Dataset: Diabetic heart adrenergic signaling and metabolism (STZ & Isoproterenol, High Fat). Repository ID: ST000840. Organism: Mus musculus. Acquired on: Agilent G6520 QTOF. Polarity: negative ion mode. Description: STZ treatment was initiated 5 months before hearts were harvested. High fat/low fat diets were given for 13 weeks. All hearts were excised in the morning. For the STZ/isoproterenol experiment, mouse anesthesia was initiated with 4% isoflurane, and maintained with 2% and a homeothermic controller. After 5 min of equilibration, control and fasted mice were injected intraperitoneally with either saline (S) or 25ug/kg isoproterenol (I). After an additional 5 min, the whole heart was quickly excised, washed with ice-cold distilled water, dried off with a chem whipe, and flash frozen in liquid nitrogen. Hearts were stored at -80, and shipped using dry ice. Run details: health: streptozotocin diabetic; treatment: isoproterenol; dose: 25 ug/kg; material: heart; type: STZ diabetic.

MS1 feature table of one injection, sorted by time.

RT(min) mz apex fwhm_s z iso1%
7.71 829.527 9.8e2 101 - -
7.73 597.509 2.0e3 45 - -
7.73 854.540 1.6e3 15 - -
7.73 130.068 1.5e3 13 - -
7.74 860.510 3.2e3 48 1 38
7.74 599.213 2.2e3 33 - -
7.74 800.521 1.7e3 70 - -
7.74 769.529 1.1e3 19 - -
7.76 771.491 4.7e3 79 - -
7.76 309.209 8.3e2 10 - -
7.76 751.517 8.2e2 17 - -
7.78 657.557 1.5e3 62 - -
7.78 880.551 8.9e2 29 - -
7.79 154.939 1.4e3 136 - -
7.79 171.096 1.3e3 5 - -
7.79 835.498 1.0e3 32 - -
7.81 165.046 2.3e3 16 - -
7.81 173.100 1.6e3 10 - -
7.81 805.532 1.6e3 49 - -
7.81 159.069 9.2e2 7 - -
7.81 325.017 8.7e2 27 - -
7.83 258.910 1.3e3 54 - -
7.83 711.919 1.0e3 39 - -
7.83 683.571 8.8e2 55 - -
7.83 159.074 8.7e2 15 - -
7.84 834.495 2.6e3 45 - -
7.84 571.270 2.3e3 18 1 34
7.84 830.492 1.5e3 29 - -
7.84 538.492 1.3e3 35 - -
7.84 600.216 1.2e3 16 - -
7.84 146.020 9.2e2 55 - -
7.86 172.949 2.0e3 123 - -
7.86 120.035 1.4e3 20 - -
7.86 831.484 1.0e3 22 - -
7.86 142.045 9.1e2 20 - -
7.88 483.101 2.5e3 64 1 23
7.89 164.027 1.1e3 13 - -
7.89 258.912 9.3e2 7 - -
7.91 443.115 1.7e3 45 - -
7.91 134.053 1.2e3 13 - -
